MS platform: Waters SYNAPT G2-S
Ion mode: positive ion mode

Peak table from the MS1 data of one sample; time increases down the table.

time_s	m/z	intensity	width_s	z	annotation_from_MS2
63	136.076	8.6e3	17	-
63	160.108	7.2e3	17	-
63	182.081	6.6e3	20	-
63	165.055	5.4e3	20	-
63	184.059	5.4e3	17	-
63	240.109	4.9e3	20	-
63	383.095	4.5e3	20	-
63	123.045	4.5e3	20	-
63	119.050	4.0e3	20	-
63	212.054	3.8e3	20	-
63	248.149	3.5e3	17	-
63	127.039	3.3e3	24	-
63	314.085	3.3e3	29	-
66	247.129	2.3e4	15	1
66	118.087	1.1e4	20	-
66	220.119	8.4e3	15	-
66	262.038	7.2e3	24	-
66	216.033	6.0e3	15	-
66	384.188	6.0e3	24	1
66	284.020	5.3e3	24	-
66	230.103	4.7e3	15	-
66	112.051	3.5e3	25	-
66	184.097	3.3e3	15	-
66	306.002	3.2e3	12	-
71	231.084	5.1e4	17	1
71	241.155	3.2e4	33	1
71	198.074	5.4e3	17	-
71	121.065	4.5e3	17	-
71	269.111	3.9e3	15	-
74	185.067	1.3e4	13	-
74	326.087	1.1e4	12	-	C14H16NO8+
74	157.073	7.6e3	16	-
74	379.086	7.3e3	20	1
74	357.104	7.1e3	20	1
74	149.024	4.6e3	16	-
74	150.055	4.3e3	16	-
74	153.055	3.3e3	28	-
74	265.024	3.2e3	16	-
74	156.139	3.2e3	12	-
79	151.062	2.8e4	13	-
79	174.124	2.5e4	21	-
79	144.066	9.9e3	16	-
79	136.040	9.5e3	16	-
79	171.063	7.0e3	16	-
79	125.024	5.2e3	20	-
79	253.116	3.6e3	20	-
83	229.155	1.7e5	40	1
83	153.067	8.1e4	16	1
83	276.145	1.9e4	16	-
83	343.064	9.3e3	16	-
83	215.053	4.0e3	20	-
83	137.060	3.1e3	16	-
87	218.139	2.1e4	15	-
87	203.082	1.8e4	15	1
87	182.068	1.8e4	12	-
87	239.101	1.6e4	12	-
87	260.149	1.1e4	15	-
87	166.050	1.1e4	15	-
87	221.092	9.8e3	15	-
87	175.087	8.0e3	15	-
87	184.060	6.1e3	15	-
87	158.061	3.4e3	32	-
91	154.050	4.9e4	12	-
91	407.116	1.9e4	16	1
91	257.113	1.9e4	16	1	C11H17N2O5+
91	168.062	1.3e4	25	-
91	152.032	1.1e4	12	-
91	242.046	5.5e3	20	-
94	252.073	7.8e3	40	-
94	139.051	6.2e3	15	-
94	286.129	6.0e3	20	-
94	110.061	4.4e3	15	-
99	183.052	6.2e4	12	-
99	262.165	4.5e4	17	-
99	150.091	4.6e3	25	-
103	180.088	3.1e5	17	-	C7H10N5O+
103	167.057	2.0e5	13	-
103	367.150	9.4e4	22	-	C17H23N2O7+
103	303.096	5.1e4	17	1
103	275.110	3.5e4	25	-
103	381.079	1.6e4	17	-
103	227.103	1.1e4	25	-
103	110.036	1.1e4	17	-
103	249.085	1.0e4	20	-
103	247.108	9.2e3	21	-
103	245.150	6.3e3	13	-
103	288.144	5.2e3	17	-
103	230.081	4.1e3	24	-
103	148.040	3.7e3	28	-
103	193.046	3.1e3	33	-
108	120.081	2.7e5	17	-
108	327.069	1.0e5	22	-
108	302.160	8.2e4	13	-
108	166.087	3.8e4	17	-
108	129.055	2.9e4	22	-
108	333.116	2.5e4	17	1
108	274.165	1.6e4	17	-
108	401.141	1.4e4	17	-
108	170.081	1.0e4	17	-
108	184.097	1.0e4	21	-
108	169.098	7.0e3	21	-
108	118.087	6.7e3	17	-
108	192.103	4.9e3	29	-
108	138.092	4.8e3	50	-
108	107.050	4.4e3	21	-
108	135.044	3.1e3	29	-
111	181.072	5.0e5	12	-	Theobromine, C7H8N4O2 [M+H]+
111	132.045	9.9e4	12	-
111	346.222	3.5e4	17	-
111	171.063	3.4e4	25	-
111	279.134	3.1e4	13	-
111	255.084	1.2e4	29	-
111	221.092	9.6e3	21	-
111	138.067	9.5e3	24	-
111	148.113	7.6e3	17	-
111	267.134	6.4e3	21	-
111	208.097	6.4e3	17	-
111	213.074	6.4e3	13	-
111	183.078	6.3e3	17	-
111	212.092	5.6e3	29	-
111	180.102	5.6e3	29	-
111	254.102	5.2e3	46	-
111	225.124	4.9e3	34	-
111	150.055	4.5e3	21	-
111	209.093	4.3e3	22	-
111	257.100	3.9e3	21	-
116	207.111	2.5e5	16	-
116	247.129	1.3e5	24	-
116	126.092	7.3e4	21	-
116	201.124	6.4e4	16	-
116	132.103	5.3e4	12	-
116	197.067	2.7e4	25	-
116	209.128	1.9e4	12	-
116	157.084	1.5e4	21	-
116	229.118	1.5e4	16	-
116	130.050	1.4e4	24	-
116	156.077	1.4e4	16	-
116	213.124	1.2e4	16	-
116	255.134	1.2e4	16	-
116	124.051	1.1e4	29	-
116	314.160	1.0e4	16	-
116	195.113	9.3e3	21	-
116	167.069	7.3e3	16	-
116	269.111	6.5e3	17	-
116	116.071	6.4e3	42	-
116	172.097	4.7e3	21	-
116	155.070	3.4e3	21	-
120	211.058	4.5e5	12	-
120	290.160	3.9e5	12	-
120	385.147	8.6e4	17	1	C16H26NaO9+
120	281.113	7.3e4	12	-
120	188.071	6.9e4	17	-	C11H10NO2+
120	399.126	5.1e4	17	1
120	190.050	3.5e4	17	-
120	146.061	3.3e4	26	-
120	151.039	3.0e4	16	-
120	235.108	2.9e4	12	-
120	281.150	2.7e4	21	-
120	344.207	1.3e4	17	-
120	205.098	9.6e3	17	-
120	134.061	9.5e3	21	-
120	277.117	9.2e3	17	-
120	183.113	8.6e3	29	-
120	387.161	8.2e3	16	-
120	196.097	7.5e3	21	-
120	223.095	7.5e3	58	-
120	128.071	5.7e3	16	-
120	326.160	4.8e3	34	-
120	170.060	4.4e3	26	-
120	111.045	4.2e3	33	-
120	238.107	4.0e3	29	-
120	308.123	3.9e3	24	-
120	167.090	3.9e3	21	-
120	154.087	3.9e3	29	-
120	143.073	3.8e3	29	-
120	303.199	3.7e3	17	-
120	164.071	3.6e3	55	-
120	227.140	3.5e3	26	-
120	197.093	3.4e3	24	-
120	153.055	3.2e3	38	-
120	269.149	3.2e3	42	-
120	132.081	3.1e3	24	-
123	316.176	8.9e4	12	-
123	317.121	8.2e4	12	-
123	295.129	7.9e4	12	-
123	288.181	3.2e4	21	-
123	162.056	1.9e4	16	-
123	309.142	1.8e4	29	-
123	327.141	1.2e4	17	-
123	289.126	1.1e4	26	-
123	325.126	8.4e3	21	-
123	427.157	8.2e3	38	1
123	134.097	7.8e3	29	-
123	441.173	4.8e3	41	-
123	261.123	4.6e3	29	-
123	165.091	4.5e3	58	-
123	251.139	4.4e3	53	-
123	428.196	4.0e3	33	-
123	215.089	4.0e3	29	-
123	165.055	3.8e3	33	-
